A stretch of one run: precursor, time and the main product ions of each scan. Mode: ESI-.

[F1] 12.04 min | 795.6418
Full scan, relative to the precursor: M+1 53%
mz | Relative intensity
60.942 | 2
60.945 | 5
78.958 | 100
96.969 | 2
103.102 | 2
168.043 | 75
234.212 | 2
256.219 | 2
281.249 | 2
299.056 | 1
332.266 | 2
349.274 | 3
495.022 | 2
555.030 | 2
701.739 | 4
795.641 | 29

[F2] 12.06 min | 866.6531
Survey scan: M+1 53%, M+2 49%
mz | Relative intensity
60.945 | 51
71.013 | 50
78.959 | 22
89.023 | 100
101.024 | 63
119.034 | 44
179.055 | 22
303.837 | 19
337.313 | 41
349.276 | 65
404.690 | 18
410.365 | 51
429.651 | 18
702.753 | 47
705.697 | 18

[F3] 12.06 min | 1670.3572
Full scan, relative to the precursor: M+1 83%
mz | Relative intensity
120.863 | 3
155.953 | 2
168.043 | 51
275.828 | 2
275.978 | 2
393.759 | 2
711.975 | 8
797.656 | 100
798.658 | 4

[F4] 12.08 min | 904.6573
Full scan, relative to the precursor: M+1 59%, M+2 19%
mz | Relative intensity
89.051 | 7
96.959 | 82
203.092 | 7
701.404 | 10
701.825 | 7
904.657 | 100

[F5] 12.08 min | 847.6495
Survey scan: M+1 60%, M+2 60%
mz | Relative intensity
60.039 | 4
60.941 | 14
66.009 | 5
78.958 | 100
168.043 | 64
373.133 | 5
528.248 | 5
701.818 | 6
797.654 | 44

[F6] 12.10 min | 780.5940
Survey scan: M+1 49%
mz | Relative intensity
60.943 | 4
60.946 | 3
78.958 | 6
86.106 | 2
131.035 | 2
140.011 | 3
196.038 | 4
249.878 | 2
267.270 | 3
281.250 | 2
301.709 | 4
333.280 | 100
411.810 | 2
416.360 | 2
446.306 | 5
464.314 | 7
658.669 | 2
689.806 | 2
703.195 | 2

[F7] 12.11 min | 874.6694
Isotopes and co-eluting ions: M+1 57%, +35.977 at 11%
mz | Relative intensity
60.940 | 6
61.987 | 100
78.958 | 8
135.972 | 2
168.042 | 4
301.706 | 7
365.348 | 3
655.479 | 3
703.179 | 3
797.652 | 3

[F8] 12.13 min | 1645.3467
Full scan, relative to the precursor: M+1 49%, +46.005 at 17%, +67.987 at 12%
mz | Relative intensity
168.043 | 100
169.046 | 5
289.855 | 5
567.944 | 5
704.361 | 8
771.641 | 60
772.643 | 54
797.657 | 65
797.812 | 6
798.662 | 56

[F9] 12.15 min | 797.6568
mz | Relative intensity
60.944 | 8
78.958 | 100
123.964 | 2
165.811 | 2
168.043 | 69
265.774 | 2
464.326 | 3
493.229 | 3
702.481 | 5
702.604 | 3
797.654 | 23

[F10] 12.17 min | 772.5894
mz | Relative intensity
60.942 | 3
78.958 | 100
91.106 | 1
96.968 | 2
120.051 | 1
168.043 | 65
169.046 | 6
221.849 | 2
255.233 | 2
281.250 | 4
283.264 | 3
309.280 | 9
523.192 | 1
702.575 | 2
744.479 | 2

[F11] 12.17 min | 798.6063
mz | Relative intensity
59.013 | 98
60.939 | 13
60.943 | 10
71.013 | 32
78.958 | 100
85.029 | 8
89.023 | 85
101.023 | 31
113.024 | 18
119.034 | 23
168.043 | 63
169.046 | 6
179.057 | 8
281.247 | 29
337.311 | 16
501.716 | 7
618.581 | 16
702.697 | 11
751.962 | 6

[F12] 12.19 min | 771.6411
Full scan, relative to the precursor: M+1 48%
mz | Relative intensity
60.950 | 5
60.953 | 3
78.958 | 100
168.043 | 80
169.182 | 2
285.704 | 2
309.924 | 2
332.067 | 2
354.866 | 2
367.785 | 2
382.751 | 2
630.621 | 2
643.379 | 2
711.638 | 6
711.780 | 4
771.640 | 40

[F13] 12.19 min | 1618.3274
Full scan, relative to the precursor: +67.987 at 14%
mz | Relative intensity
155.195 | 3
161.233 | 3
168.043 | 49
191.323 | 3
233.071 | 3
296.323 | 3
301.703 | 9
574.444 | 3
619.322 | 3
677.068 | 3
702.198 | 5
754.085 | 3
771.640 | 100
1146.638 | 3

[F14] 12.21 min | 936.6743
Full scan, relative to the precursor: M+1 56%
mz | Relative intensity
78.958 | 17
257.227 | 27
301.217 | 100
329.251 | 15
367.359 | 91
607.722 | 14
676.962 | 13
701.785 | 25

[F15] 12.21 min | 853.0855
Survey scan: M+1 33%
mz | Relative intensity
60.939 | 10
60.942 | 15
78.958 | 22
89.024 | 11
152.996 | 7
168.043 | 12
184.816 | 6
213.015 | 20
255.235 | 8
276.790 | 7
279.233 | 98
280.238 | 15
281.250 | 20
283.267 | 7
297.281 | 9
365.344 | 30
701.765 | 14
853.087 | 100

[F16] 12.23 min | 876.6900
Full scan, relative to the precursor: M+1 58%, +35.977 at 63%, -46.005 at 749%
mz | Relative intensity
60.944 | 68
71.013 | 28
78.958 | 54
89.024 | 100
101.024 | 36
113.023 | 26
154.112 | 22
281.249 | 42
301.218 | 65
322.705 | 24
339.326 | 27
367.357 | 66
702.346 | 25
702.463 | 31

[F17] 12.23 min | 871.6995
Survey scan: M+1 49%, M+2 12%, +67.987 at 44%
mz | Relative intensity
60.943 | 12
60.946 | 11
61.987 | 78
78.958 | 100
144.162 | 6
168.043 | 72
304.179 | 5
396.475 | 6
437.408 | 6
498.346 | 6
557.566 | 6
701.937 | 8
811.669 | 41
853.540 | 6

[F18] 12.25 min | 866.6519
mz | Relative intensity
60.943 | 34
60.946 | 63
65.076 | 32
78.958 | 47
89.024 | 100
101.023 | 42
152.995 | 43
158.064 | 30
283.264 | 37
424.384 | 40
459.326 | 31
470.486 | 33
701.877 | 53

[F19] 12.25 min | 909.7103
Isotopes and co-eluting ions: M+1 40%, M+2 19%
mz | Relative intensity
73.052 | 15
78.958 | 100
85.008 | 14
96.959 | 17
97.011 | 19
168.043 | 64
262.889 | 13
301.703 | 50
305.004 | 13
492.594 | 16
702.244 | 29
702.364 | 14
849.685 | 48

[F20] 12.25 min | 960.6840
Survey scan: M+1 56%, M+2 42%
mz | Relative intensity
71.013 | 6
79.956 | 5
89.023 | 9
96.959 | 82
151.868 | 4
315.964 | 5
320.699 | 5
422.390 | 5
522.278 | 5
568.272 | 5
701.435 | 7
960.685 | 100

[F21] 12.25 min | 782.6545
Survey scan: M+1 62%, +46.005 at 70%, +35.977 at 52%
mz | Relative intensity
59.013 | 100
60.947 | 14
71.013 | 47
78.958 | 14
83.012 | 6
85.028 | 6
87.008 | 5
89.023 | 81
101.023 | 43
113.024 | 24
119.034 | 28
161.045 | 6
189.232 | 5
237.223 | 6
320.021 | 5
333.279 | 38
334.283 | 6
339.328 | 6
364.361 | 8
620.602 | 12
683.855 | 6
704.137 | 11

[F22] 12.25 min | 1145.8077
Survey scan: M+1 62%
mz | Relative intensity
83.013 | 5
87.008 | 62
98.060 | 8
100.039 | 7
101.023 | 6
113.024 | 13
126.055 | 10
138.055 | 4
142.050 | 15
150.057 | 6
168.066 | 6
247.242 | 5
260.021 | 4
281.264 | 4
290.089 | 100
471.327 | 5
704.125 | 9
761.486 | 5
827.920 | 4

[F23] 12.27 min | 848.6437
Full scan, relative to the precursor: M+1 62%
mz | Relative intensity
60.945 | 14
61.987 | 43
78.958 | 22
119.034 | 8
152.995 | 10
168.044 | 10
192.770 | 8
198.873 | 7
241.218 | 11
255.233 | 100
255.259 | 8
269.250 | 23
297.282 | 20
311.295 | 10
325.312 | 31
481.036 | 7
544.908 | 7
608.105 | 7
654.713 | 7
702.285 | 14
788.618 | 24
798.653 | 12

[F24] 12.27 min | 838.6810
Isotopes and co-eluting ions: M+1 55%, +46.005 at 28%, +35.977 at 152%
mz | Relative intensity
59.013 | 100
60.944 | 22
71.013 | 46
78.958 | 56
89.023 | 85
101.023 | 40
113.024 | 19
119.034 | 19
152.995 | 36
178.842 | 7
222.194 | 8
283.264 | 85
284.267 | 14
331.264 | 13
335.335 | 11
419.260 | 14
658.622 | 13
702.225 | 14
838.685 | 12

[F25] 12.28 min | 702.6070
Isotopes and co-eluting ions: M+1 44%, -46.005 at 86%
mz | Relative intensity
60.944 | 58
78.958 | 75
152.995 | 100
239.237 | 20
255.234 | 72
282.254 | 31
283.266 | 77
284.269 | 56
390.378 | 44
656.599 | 28

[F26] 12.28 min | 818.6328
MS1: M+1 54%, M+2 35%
mz | Relative intensity
60.940 | 11
78.958 | 100
152.996 | 5
168.042 | 67
169.047 | 7
211.863 | 6
247.900 | 5
281.250 | 37
283.267 | 6
702.249 | 10
758.628 | 7

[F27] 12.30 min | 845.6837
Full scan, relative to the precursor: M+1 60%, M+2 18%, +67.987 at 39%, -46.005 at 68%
mz | Relative intensity
59.013 | 19
60.945 | 14
61.987 | 53
71.013 | 8
78.958 | 100
89.024 | 20
101.024 | 6
168.043 | 77
199.239 | 6
248.782 | 5
331.269 | 5
424.375 | 7
701.527 | 5
785.655 | 52

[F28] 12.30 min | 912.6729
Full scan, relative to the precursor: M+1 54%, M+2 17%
mz | Relative intensity
78.958 | 10
84.870 | 6
96.959 | 5
103.033 | 5
172.019 | 4
277.218 | 100
279.234 | 12
301.706 | 15
305.249 | 13
339.328 | 7
367.359 | 38
624.065 | 5
702.253 | 10
702.375 | 6
715.447 | 6
822.959 | 5
852.641 | 5

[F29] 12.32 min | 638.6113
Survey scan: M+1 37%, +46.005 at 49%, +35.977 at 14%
mz | Relative intensity
60.945 | 24
63.069 | 9
99.989 | 8
169.853 | 11
253.217 | 10
267.233 | 33
269.249 | 27
281.249 | 100
324.327 | 40
325.312 | 42
338.344 | 27
339.325 | 24
350.342 | 29
364.359 | 18
366.339 | 42
368.353 | 91
380.353 | 83
382.370 | 37
394.369 | 24
449.037 | 10
638.616 | 59

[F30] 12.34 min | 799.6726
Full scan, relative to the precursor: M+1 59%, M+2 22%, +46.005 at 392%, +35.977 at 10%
mz | Relative intensity
59.013 | 2
60.943 | 2
60.946 | 4
78.958 | 100
96.969 | 2
168.043 | 71
219.017 | 2
279.234 | 5
280.237 | 5
295.195 | 2
301.703 | 7
361.789 | 2
635.172 | 2
702.330 | 4
799.668 | 32

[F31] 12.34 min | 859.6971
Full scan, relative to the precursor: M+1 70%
mz | Relative intensity
60.945 | 12
71.013 | 7
78.958 | 100
89.024 | 7
168.043 | 75
702.834 | 14
799.671 | 39

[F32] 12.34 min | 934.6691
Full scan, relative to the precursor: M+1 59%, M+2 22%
mz | Relative intensity
67.078 | 5
96.959 | 68
211.093 | 6
373.680 | 5
702.970 | 12
934.668 | 100

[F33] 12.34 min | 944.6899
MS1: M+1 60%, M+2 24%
mz | Relative intensity
89.023 | 7
96.959 | 100
97.055 | 5
618.759 | 5
702.602 | 6
724.186 | 6
841.331 | 6
944.688 | 87

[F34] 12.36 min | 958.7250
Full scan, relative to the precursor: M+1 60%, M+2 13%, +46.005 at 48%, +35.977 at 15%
mz | Relative intensity
71.013 | 66
73.028 | 7
85.029 | 15
89.024 | 100
101.024 | 59
112.984 | 22
113.024 | 40
119.034 | 34
131.034 | 8
143.035 | 13
161.045 | 13
179.056 | 23
335.289 | 8
397.445 | 9
610.657 | 8
631.838 | 8
634.622 | 10

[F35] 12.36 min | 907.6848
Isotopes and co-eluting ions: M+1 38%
mz | Relative intensity
68.750 | 70
69.652 | 66
93.838 | 90
98.022 | 77
116.800 | 62
702.100 | 100
864.612 | 88

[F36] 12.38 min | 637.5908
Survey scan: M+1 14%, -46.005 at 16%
mz | Relative intensity
54.981 | 6
60.926 | 15
81.105 | 8
94.118 | 7
215.021 | 12
215.046 | 100
244.253 | 7
301.704 | 19
303.111 | 7
325.319 | 8
375.839 | 7
567.156 | 7
609.870 | 10

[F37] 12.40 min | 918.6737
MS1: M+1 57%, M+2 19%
mz | Relative intensity
79.957 | 5
80.953 | 5
96.959 | 79
107.022 | 5
195.778 | 4
368.253 | 5
719.583 | 5
918.673 | 100

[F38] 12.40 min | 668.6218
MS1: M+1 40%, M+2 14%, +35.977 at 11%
mz | Relative intensity
60.044 | 8
60.950 | 19
88.039 | 10
239.239 | 6
255.234 | 6
267.234 | 16
269.250 | 26
281.249 | 28
298.276 | 12
309.317 | 85
323.328 | 10
337.312 | 14
354.338 | 11
355.322 | 69
380.356 | 8
385.021 | 9
398.363 | 37
410.366 | 17
448.086 | 7
573.475 | 7
668.622 | 100

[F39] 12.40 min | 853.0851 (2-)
mz | Relative intensity
152.995 | 1
168.042 | 1
255.232 | 1
277.218 | 8
278.217 | 1
279.230 | 2
281.246 | 1
297.277 | 1
301.657 | 1
305.245 | 1
365.341 | 1
367.018 | 1
367.358 | 3
368.360 | 1
425.036 | 1
435.020 | 1
580.053 | 1
701.763 | 1
732.844 | 1
785.659 | 1
853.088 | 100

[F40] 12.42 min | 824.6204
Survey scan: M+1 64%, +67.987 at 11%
mz | Relative intensity
59.013 | 8
60.940 | 3
60.943 | 4
71.013 | 5
78.958 | 13
89.023 | 5
140.011 | 5
168.043 | 2
279.233 | 5
305.250 | 3
339.325 | 2
349.275 | 100
377.309 | 13
447.928 | 2
455.805 | 2
474.336 | 3
492.346 | 4
690.836 | 2
703.267 | 4

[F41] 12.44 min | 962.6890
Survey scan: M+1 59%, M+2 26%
mz | Relative intensity
78.958 | 17
131.968 | 14
283.245 | 33
327.235 | 67
367.359 | 100
514.468 | 14
703.066 | 19
708.734 | 13
741.958 | 15
752.535 | 12
962.698 | 17

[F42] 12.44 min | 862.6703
mz | Relative intensity
60.944 | 100
209.776 | 38
213.014 | 59
685.027 | 40
702.332 | 55

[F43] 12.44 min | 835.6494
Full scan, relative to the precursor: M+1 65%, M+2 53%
mz | Relative intensity
59.013 | 4
60.944 | 11
78.958 | 100
152.995 | 31
168.043 | 63
283.265 | 43
284.270 | 18
301.706 | 6
419.257 | 7
420.260 | 7
436.052 | 3
702.003 | 4
785.658 | 32

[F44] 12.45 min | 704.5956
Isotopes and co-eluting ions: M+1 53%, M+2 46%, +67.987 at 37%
mz | Relative intensity
60.940 | 44
60.943 | 23
78.958 | 100
127.921 | 26
169.873 | 30
180.809 | 21
239.240 | 33
240.242 | 28
255.234 | 65
309.319 | 22
310.797 | 22
355.324 | 31
375.233 | 41
376.233 | 25
668.622 | 96
701.978 | 42

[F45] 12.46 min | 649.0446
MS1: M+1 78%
mz | Relative intensity
60.943 | 2
60.946 | 2
117.947 | 1
123.053 | 1
213.015 | 3
347.010 | 2
367.018 | 2
387.026 | 3
391.859 | 1
434.028 | 2
434.958 | 1
435.023 | 21
436.032 | 2
521.020 | 2
580.049 | 2
629.041 | 4
649.046 | 100

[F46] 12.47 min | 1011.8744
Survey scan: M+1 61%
mz | Relative intensity
75.091 | 25
85.120 | 31
97.053 | 27
111.907 | 31
119.862 | 34
693.308 | 33
712.120 | 40
712.289 | 100
759.094 | 29
765.292 | 32

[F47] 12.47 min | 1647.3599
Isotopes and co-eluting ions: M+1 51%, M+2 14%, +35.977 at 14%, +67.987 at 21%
mz | Relative intensity
168.043 | 81
172.279 | 5
216.235 | 5
301.651 | 13
339.580 | 5
512.389 | 5
648.723 | 5
712.410 | 21
785.655 | 100
786.658 | 72
786.792 | 5
1598.162 | 6

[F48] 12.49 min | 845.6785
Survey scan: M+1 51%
mz | Relative intensity
59.013 | 30
60.943 | 10
60.946 | 12
70.069 | 8
78.953 | 14
78.958 | 100
89.023 | 23
93.058 | 8
168.043 | 78
455.933 | 9
472.970 | 8
702.018 | 20
785.650 | 49
786.659 | 8

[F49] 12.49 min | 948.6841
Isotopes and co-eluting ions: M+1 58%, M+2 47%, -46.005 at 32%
mz | Relative intensity
96.959 | 77
345.730 | 5
448.423 | 6
656.516 | 6
745.121 | 6
870.367 | 7
940.911 | 6
948.685 | 100

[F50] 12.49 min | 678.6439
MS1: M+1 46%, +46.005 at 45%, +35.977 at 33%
mz | Relative intensity
60.943 | 18
60.946 | 18
61.992 | 9
78.958 | 13
116.029 | 10
239.239 | 21
269.249 | 26
281.249 | 100
364.361 | 37
365.343 | 59
378.375 | 9
390.377 | 31
406.370 | 41
408.332 | 13
408.386 | 93
420.384 | 70
678.641 | 46

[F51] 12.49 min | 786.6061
mz | Relative intensity
60.940 | 2
78.958 | 100
96.968 | 2
113.974 | 1
122.985 | 2
168.043 | 66
169.046 | 5
281.249 | 11
283.265 | 1
309.281 | 2
325.313 | 2
337.315 | 2
382.890 | 1
436.324 | 1
492.969 | 1
701.498 | 3
784.153 | 1

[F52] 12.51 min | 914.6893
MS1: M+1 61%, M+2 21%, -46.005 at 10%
mz | Relative intensity
78.958 | 4
88.008 | 3
112.984 | 4
281.249 | 100
365.343 | 31
399.968 | 3
701.832 | 4
854.652 | 6

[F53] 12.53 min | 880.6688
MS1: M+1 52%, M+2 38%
mz | Relative intensity
71.013 | 30
78.958 | 28
82.955 | 20
89.023 | 100
101.023 | 45
113.023 | 22
119.034 | 29
143.998 | 22
162.838 | 22
255.234 | 39
281.250 | 88
283.267 | 20
301.709 | 46
358.068 | 19
365.345 | 20
391.361 | 26
410.366 | 27
438.401 | 24
450.454 | 24
493.921 | 22
597.740 | 20
701.812 | 36

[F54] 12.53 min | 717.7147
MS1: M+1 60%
mz | Relative intensity
52.937 | 2
60.947 | 4
60.950 | 3
66.936 | 2
78.958 | 6
164.941 | 2
214.958 | 19
214.984 | 14
253.255 | 3
301.703 | 5
389.249 | 4
717.716 | 100

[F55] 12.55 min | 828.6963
mz | Relative intensity
59.013 | 15
59.016 | 2
60.944 | 4
60.947 | 2
71.013 | 7
78.958 | 9
89.023 | 11
101.023 | 5
113.024 | 4
119.034 | 5
168.042 | 6
224.070 | 4
227.202 | 2
255.233 | 100
281.249 | 14
283.264 | 2
319.372 | 2
337.312 | 3
339.327 | 5
365.343 | 32
482.027 | 2
701.294 | 3

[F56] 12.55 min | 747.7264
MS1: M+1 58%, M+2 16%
mz | Relative intensity
60.946 | 10
74.066 | 3
78.958 | 34
147.982 | 4
152.995 | 46
231.839 | 3
255.232 | 6
281.250 | 8
283.265 | 81
284.267 | 4
327.235 | 4
419.257 | 8
685.724 | 6
701.699 | 7
729.714 | 22
747.724 | 100

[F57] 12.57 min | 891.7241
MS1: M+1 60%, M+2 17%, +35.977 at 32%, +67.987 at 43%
mz | Relative intensity
78.958 | 100
122.984 | 10
168.043 | 82
262.013 | 7
579.474 | 9
702.998 | 12
831.693 | 35

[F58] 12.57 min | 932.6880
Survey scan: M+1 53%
mz | Relative intensity
95.951 | 7
96.959 | 84
156.102 | 7
161.127 | 8
320.241 | 7
370.085 | 8
702.995 | 11
703.112 | 8
932.689 | 100

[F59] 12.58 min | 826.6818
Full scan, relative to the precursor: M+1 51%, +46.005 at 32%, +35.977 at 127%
mz | Relative intensity
59.013 | 100
60.940 | 8
60.943 | 14
71.013 | 40
78.958 | 81
89.023 | 89
101.023 | 39
113.024 | 19
119.034 | 30
168.043 | 48
188.016 | 6
220.785 | 6
259.806 | 7
277.216 | 8
281.249 | 11
294.278 | 7
304.003 | 6
349.276 | 12
616.266 | 6
646.612 | 17
702.371 | 11
826.689 | 27

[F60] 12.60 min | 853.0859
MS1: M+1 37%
mz | Relative intensity
60.945 | 32
71.013 | 14
78.958 | 11
89.023 | 42
89.067 | 9
101.023 | 22
119.034 | 16
213.014 | 11
255.234 | 36
258.911 | 9
294.831 | 9
319.230 | 9
641.494 | 10
701.716 | 21
853.090 | 100

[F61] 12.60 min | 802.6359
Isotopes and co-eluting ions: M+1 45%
mz | Relative intensity
60.945 | 4
78.958 | 8
118.853 | 1
152.995 | 2
156.182 | 2
168.042 | 4
224.069 | 3
227.202 | 5
235.246 | 1
255.233 | 100
279.234 | 3
281.247 | 2
283.266 | 2
292.964 | 1
297.280 | 3
323.981 | 1
339.327 | 34
701.387 | 2

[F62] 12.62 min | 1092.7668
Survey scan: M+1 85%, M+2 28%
mz | Relative intensity
168.040 | 19
283.243 | 34
327.233 | 100
378.924 | 17
398.195 | 18
497.439 | 90
650.716 | 17
702.576 | 40

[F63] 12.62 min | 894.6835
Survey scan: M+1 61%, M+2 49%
mz | Relative intensity
71.013 | 31
89.023 | 100
101.023 | 40
119.034 | 42
138.890 | 16
179.056 | 32
241.913 | 16
301.704 | 39
349.277 | 29
374.225 | 17
438.396 | 49
510.242 | 19
635.059 | 17
702.609 | 26

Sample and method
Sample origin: Danio rerio
Mass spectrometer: Thermo Q Exactive HF-X Orbitrap
Preparation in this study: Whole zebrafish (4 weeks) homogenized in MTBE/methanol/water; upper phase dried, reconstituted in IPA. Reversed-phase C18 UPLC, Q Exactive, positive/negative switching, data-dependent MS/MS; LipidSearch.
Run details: genotype: tango2 mutant; material: muscle; time: 4 weeks; method: reversed phase C18, positive/negative switching, lipidomics; chromatography: Reversed phase; ACQUITY UPLC BEH C18 (100 x 2.1mm,1.7um)
Dataset: Lipidomics of Tango2 Deficient and Wildtype Zebrafish Muscle Tissue
